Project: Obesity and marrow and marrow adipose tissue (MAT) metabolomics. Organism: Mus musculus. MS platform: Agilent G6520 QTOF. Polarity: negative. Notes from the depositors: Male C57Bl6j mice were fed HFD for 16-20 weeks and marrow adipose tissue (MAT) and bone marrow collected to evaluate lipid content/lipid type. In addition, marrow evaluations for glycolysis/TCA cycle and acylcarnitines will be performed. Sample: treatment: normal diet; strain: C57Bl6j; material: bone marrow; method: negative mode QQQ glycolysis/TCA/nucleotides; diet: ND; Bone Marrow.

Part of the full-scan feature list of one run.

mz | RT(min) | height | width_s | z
1049.596 | 8.64 | 1.5e3 | 47 | 1
1102.572 | 8.64 | 1.5e3 | 32 | -
1001.597 | 8.64 | 1.4e3 | 39 | -
971.618 | 8.64 | 1.4e3 | 29 | -
1020.603 | 8.64 | 1.4e3 | 49 | -
1064.601 | 8.64 | 1.2e3 | 5 | -
1112.565 | 8.64 | 1.2e3 | 15 | -
1184.543 | 8.64 | 1.2e3 | 33 | -
816.712 | 8.66 | 4.2e3 | 74 | -
834.687 | 8.66 | 3.6e3 | 74 | -
776.728 | 8.66 | 3.2e3 | 68 | -
836.673 | 8.66 | 3.1e3 | 78 | -
864.704 | 8.66 | 2.7e3 | 43 | -
894.640 | 8.66 | 2.7e3 | 79 | 1
970.644 | 8.66 | 1.8e3 | 25 | -
580.823 | 8.66 | 1.6e3 | 61 | -
806.693 | 8.66 | 1.4e3 | 31 | -
1029.598 | 8.66 | 1.4e3 | 26 | -
1036.626 | 8.66 | 1.3e3 | 19 | -
1053.587 | 8.66 | 1.3e3 | 35 | -
1177.557 | 8.66 | 1.2e3 | 14 | -
777.711 | 8.66 | 1.2e3 | 47 | -
883.677 | 8.66 | 1.2e3 | 11 | -
1160.540 | 8.66 | 1.2e3 | 30 | -
1018.622 | 8.66 | 1.2e3 | 14 | -
1070.627 | 8.66 | 1.1e3 | 27 | -
1046.613 | 8.68 | 4.6e3 | 62 | -
334.898 | 8.68 | 4.3e3 | 51 | -
176.985 | 8.68 | 3.8e3 | 205 | -
450.897 | 8.68 | 3.8e3 | 80 | -
930.686 | 8.68 | 3.3e3 | 60 | -
758.745 | 8.68 | 2.8e3 | 31 | -
940.651 | 8.68 | 2.2e3 | 54 | 1
622.821 | 8.68 | 2.1e3 | 40 | -
566.788 | 8.68 | 2.0e3 | 46 | -
606.788 | 8.68 | 1.9e3 | 29 | -
811.680 | 8.68 | 1.7e3 | 40 | -
729.715 | 8.68 | 1.6e3 | 29 | -
162.961 | 8.68 | 1.6e3 | 76 | -
672.757 | 8.68 | 1.5e3 | 24 | -
